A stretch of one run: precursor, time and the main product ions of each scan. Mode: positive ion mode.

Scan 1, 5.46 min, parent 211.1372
mass=86.0869;height=13 | mass=87.0898;height=7 | mass=111.0444;height=8 | mass=149.0509;height=6 | mass=154.0641;height=19 | mass=160.0167;height=6 | mass=161.9718;height=6 | mass=166.1157;height=10 | mass=170.9545;height=6 | mass=183.0797;height=6 | mass=211.1375;height=100

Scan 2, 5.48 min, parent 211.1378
mass=86.0840;height=7 | mass=86.1000;height=6 | mass=98.0499;height=6 | mass=114.0780;height=6 | mass=126.0740;height=11 | mass=149.0071;height=6 | mass=153.0575;height=5 | mass=154.0657;height=5 | mass=155.0592;height=8 | mass=156.9788;height=9 | mass=162.9715;height=5 | mass=166.1114;height=4 | mass=167.0158;height=5 | mass=168.8575;height=4 | mass=183.1381;height=10 | mass=187.0188;height=8 | mass=195.0688;height=4 | mass=211.1399;height=100

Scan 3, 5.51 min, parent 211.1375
mass=84.9474;height=5 | mass=86.0881;height=15 | mass=98.0508;height=5 | mass=110.0505;height=4 | mass=114.0776;height=8 | mass=123.1201;height=6 | mass=127.0439;height=4 | mass=138.1101;height=9 | mass=139.1306;height=3 | mass=154.0661;height=10 | mass=183.1466;height=4 | mass=195.0778;height=6 | mass=197.1019;height=4 | mass=211.1382;height=100

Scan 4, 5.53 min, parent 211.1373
mass=86.0893;height=10 | mass=98.0519;height=11 | mass=109.0929;height=3 | mass=115.0837;height=3 | mass=127.0787;height=3 | mass=138.1210;height=6 | mass=139.1277;height=4 | mass=153.0422;height=2 | mass=155.1315;height=2 | mass=159.8087;height=4 | mass=167.1198;height=4 | mass=183.0163;height=2 | mass=183.1419;height=11 | mass=187.0907;height=2 | mass=211.1364;height=100

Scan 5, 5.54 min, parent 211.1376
mass=86.0889;height=11 | mass=126.0734;height=6 | mass=135.1014;height=6 | mass=138.1199;height=9 | mass=140.1013;height=6 | mass=143.9866;height=6 | mass=154.0657;height=15 | mass=169.0686;height=11 | mass=172.9010;height=12 | mass=175.1792;height=4 | mass=211.1376;height=100

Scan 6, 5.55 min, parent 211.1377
mass=84.9519;height=4 | mass=86.0755;height=16 | mass=114.0844;height=11 | mass=154.0668;height=6 | mass=156.1462;height=5 | mass=169.0700;height=7 | mass=171.1910;height=3 | mass=184.1446;height=6 | mass=185.9939;height=7 | mass=190.1951;height=10 | mass=211.1378;height=100

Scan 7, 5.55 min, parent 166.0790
mass=84.9497;height=18 | mass=102.9610;height=9 | mass=103.0461;height=20 | mass=120.0739;height=100 | mass=120.8410;height=6 | mass=125.9723;height=4 | mass=140.0390;height=13 | mass=143.9891;height=16 | mass=149.0535;height=22 | mass=154.0512;height=13 | mass=161.9984;height=31 | mass=163.0192;height=4

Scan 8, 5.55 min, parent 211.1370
mass=86.0862;height=10 | mass=98.0516;height=6 | mass=137.0683;height=4 | mass=138.1212;height=6 | mass=154.0644;height=10 | mass=156.9914;height=3 | mass=171.1069;height=4 | mass=183.1455;height=12 | mass=211.1373;height=100

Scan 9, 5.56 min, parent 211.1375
mass=86.0904;height=20 | mass=92.9831;height=7 | mass=132.9744;height=3 | mass=138.1232;height=5 | mass=148.9299;height=4 | mass=154.0638;height=4 | mass=154.9350;height=5 | mass=166.9477;height=4 | mass=168.9379;height=4 | mass=169.9765;height=4 | mass=183.1183;height=6 | mass=183.1377;height=11 | mass=184.1481;height=4 | mass=193.1123;height=4 | mass=194.1090;height=4 | mass=211.1380;height=100

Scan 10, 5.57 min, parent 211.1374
mass=80.0936;height=4 | mass=86.0855;height=11 | mass=98.0537;height=9 | mass=98.9677;height=9 | mass=104.0622;height=7 | mass=129.9089;height=6 | mass=137.0808;height=7 | mass=138.1151;height=13 | mass=143.9896;height=6 | mass=154.0660;height=7 | mass=183.1429;height=12 | mass=185.1195;height=4 | mass=206.0254;height=5 | mass=211.1385;height=100

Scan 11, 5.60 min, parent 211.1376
mass=86.0837;height=4 | mass=86.0971;height=8 | mass=98.0469;height=7 | mass=115.9404;height=12 | mass=127.0796;height=8 | mass=138.1172;height=8 | mass=152.0674;height=7 | mass=154.0475;height=12 | mass=155.0836;height=10 | mass=183.1412;height=8 | mass=184.9996;height=5 | mass=185.1638;height=7 | mass=194.1094;height=6 | mass=196.0705;height=5 | mass=203.0468;height=8 | mass=211.1360;height=100

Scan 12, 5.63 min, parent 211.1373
mass=86.0869;height=28 | mass=98.0521;height=3 | mass=114.0773;height=4 | mass=126.9975;height=4 | mass=138.1190;height=4 | mass=143.9901;height=5 | mass=148.0226;height=5 | mass=151.0173;height=3 | mass=154.0773;height=5 | mass=155.1380;height=4 | mass=161.9986;height=4 | mass=165.0036;height=4 | mass=166.1227;height=6 | mass=167.0022;height=3 | mass=168.1302;height=3 | mass=180.0902;height=5 | mass=183.1432;height=6 | mass=185.1593;height=3 | mass=187.9502;height=5 | mass=188.0630;height=4 | mass=188.1530;height=3 | mass=211.1368;height=100

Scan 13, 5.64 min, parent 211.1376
mass=75.9343;height=8 | mass=86.0870;height=16 | mass=93.0636;height=6 | mass=98.0476;height=7 | mass=114.0812;height=4 | mass=115.9513;height=8 | mass=115.9915;height=6 | mass=140.1339;height=7 | mass=158.0778;height=5 | mass=158.1424;height=7 | mass=172.0195;height=4 | mass=183.1460;height=6 | mass=207.0191;height=4 | mass=211.1370;height=100

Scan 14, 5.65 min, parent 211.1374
mass=98.0516;height=26 | mass=138.0965;height=9 | mass=138.1215;height=10 | mass=153.0571;height=11 | mass=154.0210;height=9 | mass=154.0656;height=9 | mass=166.1167;height=8 | mass=168.1286;height=13 | mass=183.1434;height=13 | mass=185.9505;height=13 | mass=188.9317;height=10 | mass=191.9726;height=17 | mass=193.1265;height=10 | mass=211.1356;height=100

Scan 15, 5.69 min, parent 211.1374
mass=86.0885;height=10 | mass=98.0514;height=11 | mass=114.0857;height=5 | mass=137.9861;height=3 | mass=138.1339;height=4 | mass=140.9864;height=4 | mass=145.0385;height=7 | mass=154.0632;height=12 | mass=166.1119;height=5 | mass=167.1456;height=3 | mass=167.8203;height=3 | mass=168.1946;height=2 | mass=178.1014;height=5 | mass=183.1395;height=8 | mass=189.9852;height=3 | mass=211.1371;height=100

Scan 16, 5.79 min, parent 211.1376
mass=86.0865;height=20 | mass=98.0500;height=10 | mass=127.0795;height=6 | mass=138.1098;height=7 | mass=152.0602;height=6 | mass=153.9849;height=5 | mass=154.0693;height=12 | mass=156.1504;height=5 | mass=168.1299;height=10 | mass=171.1069;height=6 | mass=177.0112;height=11 | mass=211.1359;height=100

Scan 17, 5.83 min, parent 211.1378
mass=84.9514;height=4 | mass=86.0867;height=39 | mass=98.0382;height=3 | mass=98.0484;height=4 | mass=111.1080;height=5 | mass=122.0622;height=5 | mass=137.0624;height=4 | mass=138.1222;height=12 | mass=148.9981;height=3 | mass=153.0636;height=3 | mass=154.0659;height=12 | mass=155.1474;height=2 | mass=183.1393;height=13 | mass=184.1425;height=5 | mass=211.1380;height=100

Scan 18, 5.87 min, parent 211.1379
mass=86.0880;height=16 | mass=88.9442;height=4 | mass=110.9697;height=5 | mass=114.0838;height=4 | mass=135.1144;height=5 | mass=143.0717;height=4 | mass=147.1773;height=6 | mass=149.0060;height=6 | mass=154.0657;height=4 | mass=155.1517;height=4 | mass=164.1028;height=3 | mass=165.1294;height=3 | mass=166.1157;height=9 | mass=172.9137;height=4 | mass=176.9943;height=3 | mass=183.1468;height=3 | mass=204.9968;height=4 | mass=205.9202;height=3 | mass=211.1380;height=100

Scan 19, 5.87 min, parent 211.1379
mass=86.0791;height=4 | mass=88.0951;height=7 | mass=98.0500;height=10 | mass=137.0647;height=5 | mass=140.0396;height=3 | mass=143.9919;height=5 | mass=150.9598;height=6 | mass=151.0508;height=8 | mass=151.0976;height=5 | mass=154.0661;height=12 | mass=155.1493;height=6 | mass=156.1525;height=7 | mass=168.1245;height=4 | mass=183.1464;height=14 | mass=184.1144;height=5 | mass=211.1371;height=100

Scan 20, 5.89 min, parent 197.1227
mass=98.0475;height=8 | mass=131.9433;height=6 | mass=154.0630;height=13 | mass=155.0535;height=9 | mass=169.1158;height=8 | mass=173.1248;height=6 | mass=173.9641;height=3 | mass=182.0688;height=6 | mass=190.9890;height=5 | mass=197.1228;height=100

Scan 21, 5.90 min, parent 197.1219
mass=83.0750;height=8 | mass=98.0526;height=5 | mass=100.0712;height=5 | mass=102.9414;height=6 | mass=124.1021;height=6 | mass=142.1307;height=9 | mass=143.8917;height=3 | mass=150.9520;height=7 | mass=154.0687;height=12 | mass=154.9619;height=6 | mass=161.0391;height=9 | mass=169.1371;height=9 | mass=174.9595;height=5 | mass=176.9957;height=7 | mass=197.1230;height=100

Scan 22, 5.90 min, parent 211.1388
mass=86.0886;height=9 | mass=98.0489;height=11 | mass=98.9702;height=4 | mass=100.0672;height=9 | mass=109.0960;height=8 | mass=137.0891;height=8 | mass=138.1244;height=6 | mass=143.9870;height=6 | mass=147.0829;height=8 | mass=155.9580;height=10 | mass=177.0659;height=7 | mass=183.1412;height=18 | mass=185.0526;height=9 | mass=211.1362;height=100

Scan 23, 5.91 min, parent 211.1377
mass=86.0871;height=17 | mass=87.0916;height=6 | mass=98.0499;height=23 | mass=127.0906;height=6 | mass=154.0720;height=5 | mass=179.0760;height=9 | mass=182.9585;height=4 | mass=183.1485;height=7 | mass=211.1376;height=100

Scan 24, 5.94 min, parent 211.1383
mass=80.0383;height=6 | mass=86.0879;height=32 | mass=95.0767;height=13 | mass=98.0520;height=7 | mass=109.0682;height=7 | mass=120.0877;height=6 | mass=125.0670;height=5 | mass=128.0610;height=6 | mass=149.0524;height=5 | mass=151.1474;height=10 | mass=154.0653;height=11 | mass=166.1181;height=8 | mass=183.1370;height=14 | mass=185.1477;height=10 | mass=211.1372;height=100

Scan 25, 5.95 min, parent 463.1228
mass=91.0482;height=10 | mass=151.0239;height=8 | mass=167.0498;height=10 | mass=190.9942;height=19 | mass=192.9124;height=9 | mass=207.0231;height=25 | mass=223.0559;height=100 | mass=224.0583;height=19 | mass=225.0358;height=63 | mass=226.0424;height=10 | mass=265.0086;height=17 | mass=266.9966;height=19 | mass=267.9909;height=8 | mass=268.9724;height=13 | mass=283.0212;height=25 | mass=297.0839;height=8 | mass=299.0549;height=75 | mass=302.0599;height=18 | mass=343.9838;height=9 | mass=355.0677;height=25 | mass=356.0588;height=11 | mass=373.0711;height=8

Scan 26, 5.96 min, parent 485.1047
mass=116.0690;height=4 | mass=154.9371;height=5 | mass=169.0562;height=5 | mass=176.0987;height=4 | mass=193.0348;height=4 | mass=203.9460;height=4 | mass=212.8651;height=4 | mass=225.0410;height=3 | mass=226.9898;height=4 | mass=273.0757;height=5 | mass=288.0819;height=4 | mass=317.9524;height=5 | mass=327.9078;height=4 | mass=340.1508;height=6 | mass=361.7002;height=4 | mass=362.0770;height=4 | mass=374.8205;height=5 | mass=418.4289;height=4 | mass=422.9750;height=5 | mass=467.5093;height=4 | mass=471.0755;height=4 | mass=485.1026;height=100

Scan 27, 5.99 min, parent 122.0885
mass=79.0410;height=12 | mass=84.9538;height=9 | mass=105.0606;height=100 | mass=122.0906;height=21

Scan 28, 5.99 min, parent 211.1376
mass=86.0877;height=21 | mass=97.0890;height=9 | mass=98.0551;height=7 | mass=98.0847;height=8 | mass=124.9719;height=6 | mass=137.0765;height=10 | mass=140.1354;height=8 | mass=143.0225;height=7 | mass=155.0758;height=8 | mass=166.8573;height=7 | mass=168.9709;height=10 | mass=169.0826;height=7 | mass=183.1399;height=14 | mass=190.0156;height=7 | mass=190.0533;height=5 | mass=190.1327;height=5 | mass=190.2146;height=4 | mass=211.1383;height=100

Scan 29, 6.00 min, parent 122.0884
mass=82.0557;height=15 | mass=105.0347;height=7 | mass=105.0629;height=100 | mass=122.0862;height=41

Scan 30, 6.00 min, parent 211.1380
mass=83.0446;height=7 | mass=86.0700;height=5 | mass=86.0887;height=20 | mass=98.0510;height=11 | mass=114.0816;height=21 | mass=123.0691;height=6 | mass=175.0213;height=10 | mass=183.1364;height=7 | mass=190.0828;height=6 | mass=211.1386;height=100

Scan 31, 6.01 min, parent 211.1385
mass=86.0504;height=11 | mass=86.0866;height=21 | mass=98.0535;height=15 | mass=98.9739;height=12 | mass=114.0786;height=8 | mass=125.0607;height=10 | mass=130.9943;height=5 | mass=135.1068;height=6 | mass=138.1172;height=20 | mass=139.0667;height=7 | mass=140.1388;height=20 | mass=183.1436;height=14 | mass=211.1379;height=100

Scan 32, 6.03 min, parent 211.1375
mass=85.9643;height=9 | mass=86.0864;height=21 | mass=98.0536;height=7 | mass=127.0802;height=7 | mass=150.8995;height=5 | mass=153.0560;height=5 | mass=154.0675;height=4 | mass=183.1443;height=12 | mass=211.1391;height=100

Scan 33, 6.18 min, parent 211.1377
mass=86.0849;height=17 | mass=87.0769;height=6 | mass=98.0521;height=4 | mass=114.0827;height=7 | mass=149.1244;height=3 | mass=154.0631;height=10 | mass=159.0044;height=5 | mass=166.0810;height=4 | mass=166.1307;height=5 | mass=181.9339;height=3 | mass=183.1447;height=8 | mass=192.0948;height=4 | mass=211.1403;height=100

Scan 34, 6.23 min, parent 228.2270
mass=83.0740;height=9 | mass=84.0712;height=4 | mass=86.0864;height=12 | mass=111.1072;height=4 | mass=117.9519;height=8 | mass=139.0902;height=6 | mass=159.9345;height=6 | mass=163.1348;height=5 | mass=167.1333;height=6 | mass=175.1411;height=5 | mass=180.0066;height=6 | mass=181.0897;height=9 | mass=188.9670;height=5 | mass=189.1001;height=6 | mass=191.1698;height=7 | mass=204.9601;height=10 | mass=205.0138;height=5 | mass=209.9240;height=7 | mass=221.1398;height=8 | mass=228.2265;height=100

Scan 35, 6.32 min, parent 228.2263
mass=90.9644;height=8 | mass=116.9451;height=12 | mass=125.0640;height=29 | mass=135.0813;height=8 | mass=154.1563;height=8 | mass=160.9324;height=8 | mass=182.0967;height=14 | mass=182.1463;height=12 | mass=203.1309;height=6 | mass=210.2134;height=8 | mass=228.2283;height=100

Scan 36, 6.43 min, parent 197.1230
mass=98.0485;height=4 | mass=119.9521;height=11 | mass=120.0734;height=12 | mass=154.0699;height=6 | mass=169.1280;height=33 | mass=190.9542;height=7 | mass=192.9097;height=10 | mass=197.1235;height=100

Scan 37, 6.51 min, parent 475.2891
mass=148.1159;height=9 | mass=153.0652;height=14 | mass=175.0110;height=22 | mass=197.9329;height=11 | mass=215.1263;height=10 | mass=219.1393;height=12 | mass=244.0163;height=10 | mass=251.0421;height=69 | mass=252.0433;height=10 | mass=269.0413;height=12 | mass=277.0618;height=9 | mass=307.1076;height=46 | mass=308.1074;height=25 | mass=309.2582;height=11 | mass=329.0006;height=14 | mass=354.1659;height=9 | mass=363.1703;height=100 | mass=364.1681;height=29 | mass=394.1671;height=15 | mass=419.2270;height=75 | mass=433.7272;height=19 | mass=434.0537;height=8

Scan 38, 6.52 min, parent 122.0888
mass=79.0484;height=9 | mass=105.0623;height=100 | mass=106.0233;height=4 | mass=110.0066;height=7 | mass=122.0898;height=15

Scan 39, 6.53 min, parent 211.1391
mass=86.0878;height=14 | mass=87.0928;height=4 | mass=97.0570;height=4 | mass=98.0517;height=4 | mass=99.0551;height=6 | mass=114.0736;height=3 | mass=138.1167;height=3 | mass=154.0685;height=4 | mass=155.0698;height=3 | mass=173.0774;height=4 | mass=178.0625;height=5 | mass=194.1142;height=4 | mass=211.1387;height=100

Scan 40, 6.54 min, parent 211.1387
mass=86.0867;height=27 | mass=90.9671;height=3 | mass=98.0497;height=7 | mass=114.0301;height=3 | mass=114.0819;height=4 | mass=125.0884;height=5 | mass=139.0565;height=4 | mass=166.9456;height=4 | mass=183.1442;height=7 | mass=211.1386;height=100

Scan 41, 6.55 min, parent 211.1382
mass=84.0712;height=3 | mass=86.0886;height=14 | mass=87.0930;height=4 | mass=98.0513;height=3 | mass=104.0993;height=3 | mass=114.0822;height=9 | mass=134.0526;height=4 | mass=138.1200;height=4 | mass=142.1140;height=3 | mass=155.1456;height=5 | mass=168.1250;height=3 | mass=183.1408;height=8 | mass=211.1390;height=100

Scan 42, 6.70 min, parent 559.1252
mass=91.0532;height=2 | mass=168.9851;height=1 | mass=178.8786;height=1 | mass=194.9893;height=2 | mass=220.9277;height=1 | mass=223.0574;height=3 | mass=224.0518;height=2 | mass=225.0529;height=1 | mass=227.0388;height=2 | mass=227.0929;height=1 | mass=229.0282;height=1 | mass=286.0099;height=3 | mass=301.2145;height=1 | mass=355.0666;height=3 | mass=358.0602;height=3 | mass=360.1814;height=2 | mass=371.1036;height=1 | mass=372.0915;height=1 | mass=373.0967;height=4 | mass=457.8860;height=1 | mass=464.2091;height=2 | mass=559.1222;height=100

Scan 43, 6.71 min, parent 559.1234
mass=92.0505;height=2 | mass=110.0591;height=1 | mass=200.1402;height=2 | mass=211.0016;height=2 | mass=223.0056;height=2 | mass=223.0587;height=2 | mass=225.0396;height=3 | mass=225.0663;height=2 | mass=285.0129;height=2 | mass=297.0804;height=2 | mass=298.0743;height=2 | mass=299.0799;height=3 | mass=301.0537;height=3 | mass=355.0610;height=2 | mass=356.0496;height=2 | mass=357.0640;height=5 | mass=358.0619;height=2 | mass=371.0960;height=2 | mass=372.1007;height=2 | mass=374.0787;height=2 | mass=375.0803;height=2 | mass=559.1248;height=100

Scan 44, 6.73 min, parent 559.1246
mass=86.0861;height=13 | mass=98.0535;height=14 | mass=143.1129;height=8 | mass=149.9608;height=11 | mass=168.0899;height=10 | mass=184.8840;height=11 | mass=209.0500;height=13 | mass=225.0534;height=15 | mass=235.1265;height=10 | mass=245.1156;height=7 | mass=249.9863;height=10 | mass=281.0424;height=10 | mass=287.0387;height=7 | mass=318.1690;height=7 | mass=349.0016;height=10 | mass=357.0661;height=8 | mass=364.0281;height=10 | mass=372.1024;height=10 | mass=384.4706;height=7 | mass=418.9917;height=15 | mass=472.2130;height=16 | mass=559.1285;height=100

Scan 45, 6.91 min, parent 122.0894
mass=100.4989;height=5 | mass=103.0480;height=11 | mass=105.0623;height=100 | mass=109.5048;height=9 | mass=118.5115;height=5 | mass=122.0891;height=33

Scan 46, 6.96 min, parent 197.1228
mass=98.0493;height=18 | mass=143.9733;height=5 | mass=152.1007;height=6 | mass=153.0837;height=8 | mass=169.1284;height=6 | mass=181.1440;height=7 | mass=190.9818;height=8 | mass=197.1220;height=100

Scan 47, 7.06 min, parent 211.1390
mass=86.0885;height=32 | mass=87.0959;height=13 | mass=98.0521;height=13 | mass=134.9993;height=6 | mass=139.0430;height=9 | mass=150.1241;height=8 | mass=154.0701;height=5 | mass=168.0690;height=5 | mass=183.1439;height=15 | mass=184.0619;height=3 | mass=194.1133;height=9 | mass=211.1385;height=100

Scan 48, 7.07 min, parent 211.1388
mass=81.0584;height=3 | mass=86.0883;height=17 | mass=115.0896;height=4 | mass=122.0996;height=4 | mass=138.1250;height=4 | mass=149.0407;height=4 | mass=154.0661;height=5 | mass=168.0746;height=5 | mass=184.1473;height=3 | mass=193.1229;height=3 | mass=211.1393;height=100

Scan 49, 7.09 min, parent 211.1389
mass=82.9331;height=4 | mass=86.0888;height=14 | mass=98.0429;height=5 | mass=114.9590;height=3 | mass=138.1159;height=4 | mass=140.1373;height=4 | mass=154.0793;height=6 | mass=183.1472;height=3 | mass=201.9171;height=4 | mass=204.1250;height=4 | mass=211.1385;height=100

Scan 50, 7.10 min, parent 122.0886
mass=105.0625;height=100 | mass=122.0891;height=27

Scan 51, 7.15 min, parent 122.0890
mass=79.0461;height=6 | mass=98.9967;height=9 | mass=105.0613;height=100 | mass=112.0278;height=8 | mass=122.0885;height=19

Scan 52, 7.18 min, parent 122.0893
mass=94.0183;height=5 | mass=98.9955;height=6 | mass=103.0422;height=4 | mass=105.0622;height=100 | mass=106.0633;height=11 | mass=107.0036;height=7 | mass=122.0907;height=27

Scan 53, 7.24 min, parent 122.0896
mass=83.0513;height=6 | mass=97.0647;height=4 | mass=105.0612;height=100 | mass=106.0641;height=5 | mass=106.8782;height=3 | mass=122.0890;height=24

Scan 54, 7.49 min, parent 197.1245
mass=98.0479;height=5 | mass=120.0762;height=13 | mass=121.0739;height=13 | mass=128.1027;height=9 | mass=154.0681;height=6 | mass=168.0697;height=8 | mass=169.1098;height=8 | mass=169.1323;height=10 | mass=197.1223;height=100

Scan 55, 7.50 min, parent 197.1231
mass=98.0542;height=16 | mass=111.0368;height=9 | mass=117.9240;height=9 | mass=154.0715;height=13 | mass=158.0406;height=6 | mass=169.1295;height=10 | mass=170.1338;height=7 | mass=197.1246;height=100

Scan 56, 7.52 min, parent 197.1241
mass=83.0755;height=6 | mass=112.0292;height=9 | mass=140.0997;height=8 | mass=154.1193;height=5 | mass=169.1195;height=9 | mass=171.1348;height=5 | mass=174.8898;height=6 | mass=180.8929;height=5 | mass=197.1221;height=100

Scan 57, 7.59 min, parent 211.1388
mass=86.0881;height=25 | mass=98.0505;height=18 | mass=114.0798;height=5 | mass=120.0727;height=8 | mass=149.9294;height=5 | mass=149.9799;height=5 | mass=153.0702;height=5 | mass=155.1376;height=5 | mass=157.1032;height=7 | mass=194.1060;height=10 | mass=211.1396;height=100

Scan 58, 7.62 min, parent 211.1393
mass=86.0856;height=10 | mass=98.0511;height=6 | mass=123.0720;height=10 | mass=127.0811;height=9 | mass=138.1217;height=6 | mass=152.1404;height=9 | mass=154.0696;height=13 | mass=163.1132;height=6 | mass=183.1515;height=7 | mass=193.0677;height=9 | mass=211.1384;height=100

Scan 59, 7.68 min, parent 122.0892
mass=101.0065;height=14 | mass=103.0425;height=7 | mass=105.0613;height=100 | mass=106.0696;height=9 | mass=122.0877;height=28

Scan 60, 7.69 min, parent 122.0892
mass=79.0466;height=8 | mass=103.0457;height=7 | mass=105.0623;height=100 | mass=107.1079;height=3 | mass=122.0887;height=32

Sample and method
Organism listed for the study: Homo sapiens
MS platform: maXis
Study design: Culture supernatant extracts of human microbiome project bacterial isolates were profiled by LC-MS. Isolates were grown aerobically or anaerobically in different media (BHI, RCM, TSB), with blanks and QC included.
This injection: setting: aerobic; extract: SPE, 100% methanol elution; material: culture supernatant; strain: Streptococcus vestibularis F0396; method: C18 reverse phase, positive ESI, maXis Impact HD; medium: tryptic soy broth
Title: HMP cultures full set
Repository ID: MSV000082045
